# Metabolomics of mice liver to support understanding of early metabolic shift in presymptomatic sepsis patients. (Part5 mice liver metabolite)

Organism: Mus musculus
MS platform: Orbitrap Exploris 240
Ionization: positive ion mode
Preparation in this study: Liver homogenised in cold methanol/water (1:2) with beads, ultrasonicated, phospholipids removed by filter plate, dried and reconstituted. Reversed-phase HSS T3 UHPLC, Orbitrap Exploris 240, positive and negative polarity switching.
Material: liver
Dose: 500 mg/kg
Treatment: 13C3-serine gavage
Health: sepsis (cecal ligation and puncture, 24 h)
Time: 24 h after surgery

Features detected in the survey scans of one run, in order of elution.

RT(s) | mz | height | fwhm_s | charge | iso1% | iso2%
372 | 635.692 | 4.3e5 | 3 | 3 | 82 | -
372 | 346.180 | 4.1e5 | 3 | - | - | -
372 | 671.373 | 3.7e5 | 3 | - | - | -
372 | 692.918 | 3.4e5 | 3 | - | - | -
372 | 432.245 | 3.3e5 | 3 | - | - | -
372 | 260.160 | 3.2e5 | 4 | - | - | -
372 | 120.081 | 3.1e5 | 5 | - | - | -
372 | 566.978 | 2.7e5 | 3 | - | - | -
372 | 282.142 | 2.5e5 | 5 | - | - | -
372 | 579.797 | 2.4e5 | 3 | 2 | 70 | -
372 | 191.118 | 2.4e5 | 3 | - | - | -
372 | 605.836 | 2.3e5 | 3 | - | - | -
372 | 594.846 | 1.2e6 | 3 | 2 | 65 | -
372 | 243.134 | 1.0e6 | 3 | - | - | -
372 | 638.162 | 7.1e5 | 3 | - | - | -
372 | 261.144 | 6.6e5 | 3 | - | - | -
372 | 473.761 | 6.1e5 | 3 | - | - | -
372 | 598.376 | 6.0e5 | 3 | - | - | -
372 | 797.451 | 5.2e5 | 3 | - | - | -
372 | 797.700 | 4.6e5 | 3 | - | - | -
372 | 391.237 | 4.4e5 | 3 | - | - | -
372 | 523.324 | 4.3e5 | 3 | - | - | -
372 | 432.224 | 3.9e5 | 3 | - | - | -
372 | 378.203 | 3.6e5 | 5 | - | - | -
372 | 373.244 | 3.6e5 | 3 | - | - | -
373 | 371.716 | 1.8e6 | 3 | 2 | 45 | -
373 | 616.856 | 1.1e6 | 3 | 2 | 60 | -
373 | 478.264 | 9.5e5 | 3 | - | - | -
373 | 265.122 | 9.3e5 | 3 | - | - | -
373 | 599.391 | 9.2e5 | 3 | 1 | 38 | -
373 | 593.344 | 6.3e5 | 3 | 3 | 90 | -
373 | 562.995 | 5.8e5 | 3 | 3 | 80 | -
373 | 472.324 | 5.6e5 | 3 | - | - | -
373 | 411.573 | 5.5e5 | 2 | - | - | -
373 | 408.740 | 5.2e5 | 3 | - | - | -
373 | 300.700 | 4.8e5 | 3 | - | - | -
373 | 501.972 | 4.2e5 | 3 | 3 | 105 | -
373 | 607.676 | 4.0e5 | 3 | 3 | 110 | -
373 | 394.197 | 3.9e5 | 3 | - | - | -
373 | 316.176 | 3.5e5 | 3 | - | - | -
